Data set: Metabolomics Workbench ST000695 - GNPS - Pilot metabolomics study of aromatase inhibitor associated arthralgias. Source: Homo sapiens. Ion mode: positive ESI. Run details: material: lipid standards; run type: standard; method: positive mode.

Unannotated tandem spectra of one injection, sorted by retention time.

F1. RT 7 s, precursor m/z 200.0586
54.9845 5
71.9485 4
98.9698 100
116.9786 3
139.9935 16
157.9640 4
158.9675 7
158.9864 11
159.0231 7

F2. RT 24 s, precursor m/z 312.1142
87.0451 11
87.9823 32
118.0839 13
128.0704 23
128.1027 15
131.0869 13
148.0361 31
172.1325 10
206.0457 50
207.0450 33
210.9782 15
227.0067 18
230.0339 19
230.0983 100
239.1236 17
251.9858 74
252.0137 15
252.0459 16
252.0903 23
267.1853 13
268.1375 11
270.9818 21
277.2110 11
295.1475 16
295.1757 13
295.1954 54
295.2231 11
312.1172 86

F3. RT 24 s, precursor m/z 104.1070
58.0636 90
59.0700 5
60.0792 100

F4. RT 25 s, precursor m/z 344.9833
104.9928 28
180.9780 5
262.9813 100
285.0676 3
328.0874 2
344.9838 80

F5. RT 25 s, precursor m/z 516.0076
104.9933 16
105.9942 3
186.9931 39
187.9957 27
188.0365 6
268.9979 80
269.9997 88
350.9819 4
351.9833 6
352.0059 13
432.9891 5
434.0070 67
516.0083 100

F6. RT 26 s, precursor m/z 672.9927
180.9801 3
262.9811 33
344.9843 100
426.9864 16
508.9884 68
553.0070 4
590.9789 7
590.9969 8
612.9423 6
672.9944 72

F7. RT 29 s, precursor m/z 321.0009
98.9750 4
149.0246 38
157.0242 11
172.1118 9
200.9678 46
217.0144 13
238.9364 24
239.0031 54
239.0893 100
260.9511 37
261.1506 11
286.2074 4
304.1438 4
304.1647 15
320.9965 12

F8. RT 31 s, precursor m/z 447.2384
59.0632 33
60.0658 7
105.0680 1
430.1754 1
447.2369 100

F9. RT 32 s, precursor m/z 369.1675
79.0585 2
87.0462 3
101.0543 2
101.0630 1
102.0698 4
105.0719 37
133.0627 3
142.0752 3
159.0718 2
206.8934 3
229.9256 2
239.9200 1
249.1142 6
311.8271 3
327.0782 5
352.2008 2
352.2174 7
352.2389 21
369.1729 100

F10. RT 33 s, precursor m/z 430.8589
105.0687 2
116.9677 18
133.0659 6
134.9767 3
195.0379 87
237.0843 100
259.1706 16
414.1872 41

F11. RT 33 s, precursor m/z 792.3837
105.0705 10
106.0742 3
121.0661 5
147.0677 2
267.1218 10
268.1259 7
269.1300 2
281.1011 2
282.1078 2
370.1724 3
387.1792 70
388.1832 100
389.1846 74
404.2062 36
405.2097 56
406.2108 37
792.3823 40

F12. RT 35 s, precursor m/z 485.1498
98.9761 2
101.0591 2
102.0638 1
124.9905 6
143.0030 1
152.9832 1
185.0123 5
201.0231 1
203.0356 1
219.0298 1
219.0388 1
233.0537 1
245.0486 5
263.0589 2
275.0605 1
305.0691 4
365.0890 4
424.9970 1
425.1259 27
425.1803 1
426.1296 1
443.1323 4
468.3255 3
485.1488 100

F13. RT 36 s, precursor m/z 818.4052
119.0856 10
135.0806 2
281.1378 5
387.1794 24
404.2055 12
415.2110 100
432.2374 62
818.4070 21

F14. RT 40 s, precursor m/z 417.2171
91.0527 2
119.0851 62
120.0880 38
121.0911 8
133.0671 2
135.0813 4
136.0844 3
137.0856 2
152.1058 2
180.9809 2
281.1394 2
296.9320 3
299.1554 3
320.2613 6
356.9438 7
399.1958 3
400.2387 2
400.3209 2
417.2182 100

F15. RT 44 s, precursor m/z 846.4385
119.0851 9
281.1369 5
415.2105 100
432.2372 38
846.4394 22

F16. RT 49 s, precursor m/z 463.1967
59.0628 42
59.0833 1
119.0861 2
120.0870 3
136.0800 2
194.1158 1
195.0363 2
195.1232 2
236.9724 1
298.9093 1
298.9922 2
342.0216 2
342.9828 1
347.3235 1
386.2371 1
416.2206 1
417.2088 1
418.2209 9
421.1950 1
422.3457 2
428.1942 1
430.0806 2
445.2899 1
446.1272 1
446.2142 3
463.1971 100

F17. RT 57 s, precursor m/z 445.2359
59.0622 24
91.0534 1
117.0887 1
192.9100 1
194.1164 7
195.0368 2
224.1137 1
230.2508 5
231.2432 4
236.9416 1
274.2807 1
278.2180 1
316.1861 2
348.3169 1
436.7776 2
445.2337 100

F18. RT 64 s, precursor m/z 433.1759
107.0867 6
119.0860 85
120.0887 32
129.0527 12
135.0840 23
136.0843 7
195.0399 25
231.2530 7
239.0907 25
282.1466 15
293.0084 10
311.8495 8
312.9854 31
319.2791 48
336.3141 8
347.8836 8
365.8925 9
373.2191 12
374.8979 32
375.9000 9
388.1808 24
398.3120 9
402.8318 24
414.9557 15
416.2124 100
416.2575 96
416.3196 12
433.1718 26

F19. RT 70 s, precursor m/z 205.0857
102.9692 5
103.0086 11
104.9500 27
145.0139 26
150.9463 10
163.9685 100
163.9998 40
205.0829 15

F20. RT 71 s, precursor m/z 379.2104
81.0730 5
100.1107 8
101.1180 5
149.0210 45
154.9263 7
172.9369 5
172.9480 5
196.9401 4
214.9521 66
215.1772 11
216.9449 5
232.0781 7
233.1886 12
250.0851 6
251.2024 30
256.9599 17
256.9962 15
258.9644 44
269.2121 16
275.0067 10
308.2216 28
319.0258 6
326.2335 73
338.2039 15
344.2206 4
344.2440 36
362.2560 100
362.2943 7

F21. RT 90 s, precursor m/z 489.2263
55.0542 1
77.0382 1
79.0585 2
105.0716 32
119.0463 6
119.0529 2
121.0665 2
133.0812 2
181.0541 6
211.0642 4
229.0831 1
247.0946 11
249.1097 14
276.9632 2
293.0914 3
309.1993 4
359.2049 6
369.1659 3
369.1821 5
371.3290 4
383.1596 2
472.3459 4
489.2233 100

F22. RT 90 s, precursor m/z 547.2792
59.0622 16
59.0848 1
119.0856 1
210.1176 1
248.2094 1
292.2412 1
404.2281 2
426.9081 1
427.0247 1
467.3838 1
530.3804 5
547.2800 100

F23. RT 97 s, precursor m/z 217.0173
55.0570 7
57.9364 2
71.9551 1
83.0508 11
89.0611 2
98.9618 3
98.9760 15
101.0595 2
111.0444 17
113.0586 3
115.9645 14
116.9466 2
116.9744 1
126.9678 2
127.0758 4
133.9739 14
134.9786 2
143.9675 3
155.0701 32
157.0176 4
157.9746 9
158.0124 3
158.9720 1
173.0794 38
175.9848 46
193.9936 3
199.0953 8
217.0167 100

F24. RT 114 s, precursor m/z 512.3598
86.0972 1
101.0603 1
124.9999 1
133.0860 1
184.0726 30
185.0759 14
186.0770 11
327.2014 4
494.3482 3
495.3834 2
512.3568 100

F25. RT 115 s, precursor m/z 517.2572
105.0709 9
119.0464 3
119.0856 39
121.0566 1
133.0647 7
195.0358 3
249.1197 4
263.1267 3
307.1158 3
332.8643 3
374.9304 3
383.1790 1
397.1847 4
420.3896 1
432.2230 3
436.9747 1
471.3005 3
500.3361 1
517.2587 100

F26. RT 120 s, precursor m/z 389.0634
116.9681 27
134.9787 4
195.0358 100
329.0070 2
371.0540 21
389.0666 8

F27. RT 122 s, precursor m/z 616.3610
83.0869 1
100.1134 6
119.0874 3
135.0827 1
175.1324 2
195.0339 2
263.1269 4
332.2878 1
383.1926 3
389.0528 1
397.1957 3
425.3379 1
451.2184 9
475.2585 4
511.3512 2
511.3676 2
517.2365 2
517.2618 13
529.3279 5
534.3386 3
534.3539 1
537.3170 1
554.3131 4
556.2727 4
572.2908 2
599.2932 3
599.4291 9
616.3568 100

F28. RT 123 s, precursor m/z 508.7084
100.1123 8
167.1094 39
184.0740 71
323.1110 54
379.1714 15
435.2167 16
448.9720 32
473.3341 65
491.2932 100
491.3420 33
492.3326 17

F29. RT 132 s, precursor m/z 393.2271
59.0622 14
98.9750 9
121.0312 4
149.0221 65
195.0338 30
216.9499 10
217.0168 7
247.1756 8
265.1768 5
271.9331 5
272.9417 54
272.9965 12
274.9395 33
279.0896 10
288.2084 7
292.9345 10
310.9797 41
328.9786 5
330.2801 11
332.9550 50
332.9839 30
340.2068 9
351.1525 6
358.2167 43
358.2898 27
376.2611 100
376.3171 4
393.2270 59

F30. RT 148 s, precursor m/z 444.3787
59.0631 74
89.0610 5
100.0810 2
115.0716 2
116.9672 2
121.0658 6
133.0888 8
156.0098 2
165.0897 7
165.0972 3
175.9124 2
177.1068 3
199.0659 5
217.9697 2
277.2076 5
299.1469 2
315.1782 40
323.9280 5
324.2369 4
347.3295 11
364.3426 6
384.2348 5
399.2387 8
399.2497 23
409.2670 12
427.3074 72
444.3794 100

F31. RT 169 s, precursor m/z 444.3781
57.0707 2
59.0625 63
59.0856 2
89.0629 2
121.0609 2
133.0849 8
165.0911 4
165.1072 1
199.0716 3
277.2240 4
279.9684 3
299.1505 4
299.1630 6
311.2924 2
315.1794 26
324.2245 2
329.2991 2
347.3166 10
384.0257 4
384.1913 3
399.2515 33
409.2544 2
409.2739 2
409.2988 2
409.3210 1
427.3042 67
427.3688 4
444.3784 100

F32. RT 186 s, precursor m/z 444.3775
59.0620 71
315.1792 6
347.3137 2
399.2512 6
427.3068 13
444.3787 100

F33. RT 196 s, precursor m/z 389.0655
116.9677 25
134.9780 3
195.0357 100
371.0545 20
389.0651 7

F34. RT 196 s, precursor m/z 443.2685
309.2092 100
327.2200 21
383.2428 14
426.3182 3
443.2673 97

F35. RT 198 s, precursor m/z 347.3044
55.0523 3
59.0652 12
67.0598 5
71.0552 5
75.0255 11
109.1006 16
133.1088 4
139.0036 22
155.1138 7
161.1316 2
253.2530 3
254.2534 10
255.2639 30
284.1553 10
287.1836 6
287.2051 16
311.2456 13
312.2280 3
327.2783 3
329.2702 10
329.2961 100

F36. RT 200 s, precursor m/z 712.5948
367.2802 100
368.2845 88

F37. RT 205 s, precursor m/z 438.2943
89.0611 4
112.9999 14
133.0865 6
169.0258 75
177.1122 2
239.1486 30
419.9460 2
421.2704 100
421.3509 18
438.2968 33

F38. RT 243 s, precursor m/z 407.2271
57.0704 6
59.0624 5
71.0873 6
78.9675 8
95.0839 5
106.9613 7
108.9777 11
136.9709 93
155.0099 7
164.9660 73
182.9773 100
199.0058 7
208.0356 5
222.8842 6
223.0601 7
241.0618 9
251.1934 5
295.1029 27
298.0934 5
303.0590 5
326.2381 14
349.1756 5
354.2646 25
362.2467 16
372.2743 14
389.2697 8
390.2887 20
390.3025 5

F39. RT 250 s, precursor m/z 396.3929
59.0628 100
101.0598 12
113.1329 3
149.0229 35
249.0744 4
261.1495 4
351.2358 2
361.2144 2
379.2119 21
396.3937 39

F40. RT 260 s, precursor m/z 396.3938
59.0630 100
101.0605 10
149.0231 29
249.0765 4
261.1484 4
351.2418 2
361.2066 2
379.2121 17
396.3947 37

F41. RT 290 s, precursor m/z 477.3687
59.0627 60
195.0347 7
363.3107 5
380.3286 2
442.3263 6
460.2813 9
477.3688 100

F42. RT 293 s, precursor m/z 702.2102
149.0445 2
207.0324 3
223.0625 11
266.9987 10
281.0500 16
285.0126 1
297.0822 9
299.0586 2
315.0935 3
341.0182 24
355.0687 62
359.0257 3
371.1016 58
429.0861 39
445.1198 41
463.1255 1
503.0992 1
519.1348 2
667.1725 12
685.1931 2
702.2133 100

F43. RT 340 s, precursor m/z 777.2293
207.0277 1
222.0855 1
223.0652 4
224.0611 2
266.9962 5
268.0023 1
281.0518 10
282.0506 5
297.0787 4
298.0839 2
341.0190 7
342.0159 7
355.0698 22
356.0694 19
371.0989 20
372.1007 21
390.1165 1
416.0253 1
429.0892 8
430.0885 14
445.1175 10
446.1190 15
503.1012 4
504.1082 11
519.1407 4
520.1461 2
742.1917 17
777.2312 100

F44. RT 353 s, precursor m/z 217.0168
55.0569 4
55.0697 1
57.9348 2
83.0500 6
98.9598 1
98.9759 4
101.0587 3
111.0453 8
113.0626 2
115.9633 7
127.0728 1
129.0542 2
129.0679 1
133.9738 6
134.9571 1
143.9716 1
144.9432 1
155.0716 19
157.0155 2
157.9734 4
158.0093 1
158.0216 1
173.0811 16
174.9680 2
175.9851 20
193.9969 3
199.0969 4
217.0180 100

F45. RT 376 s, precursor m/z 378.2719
79.0600 3
86.0952 3
98.9747 3
113.0586 2
162.9445 21
184.1407 3
185.0831 3
240.0207 7
246.1497 3
256.9628 10
257.9697 9
264.2672 12
268.1880 6
276.9336 6
279.0914 27
286.9572 2
317.9948 6
318.9746 3
324.2123 6
325.2143 4
343.2102 2
343.2276 6
361.1086 3
361.2709 2
361.3232 4
363.2640 2
369.2689 35
378.2730 100

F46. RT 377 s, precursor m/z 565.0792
116.9681 3
195.0351 18
268.9503 3
310.9948 6
329.0084 12
353.0379 3
371.0532 100
565.0820 10

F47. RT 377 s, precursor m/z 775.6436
184.0732 23
717.5885 100
775.6409 12

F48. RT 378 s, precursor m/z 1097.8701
579.5290 3
680.4922 14
717.5792 14
718.5684 6
718.5942 6
718.6282 6
719.5917 11
739.5679 100
740.5648 9
740.5911 6
815.5519 3
1097.8542 56

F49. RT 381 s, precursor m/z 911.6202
184.0729 15
717.5880 100
911.6122 21

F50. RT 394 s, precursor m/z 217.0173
55.0582 4
57.9428 3
59.0498 1
83.0505 8
98.9747 6
100.9392 1
111.0435 7
113.0676 1
114.9816 1
115.9641 6
115.9773 1
116.9452 1
127.0771 2
129.0686 1
133.9738 7
143.9761 2
155.0716 11
157.9753 3
173.0790 18
175.9833 21
199.0942 2
217.0175 100

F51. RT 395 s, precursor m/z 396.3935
55.0614 3
57.0700 2
59.0630 90
71.0858 11
87.0462 6
101.0599 46
115.0823 3
117.0921 3
119.0732 8
121.0371 2
133.1000 3
149.0235 100
159.0676 5
159.1021 2
214.9167 4
216.9729 3
217.1405 13
231.1606 4
249.0736 16
274.9447 6
275.1835 6
275.9402 6
319.1706 3
361.2001 5
379.2061 45
379.2277 27
396.3921 47
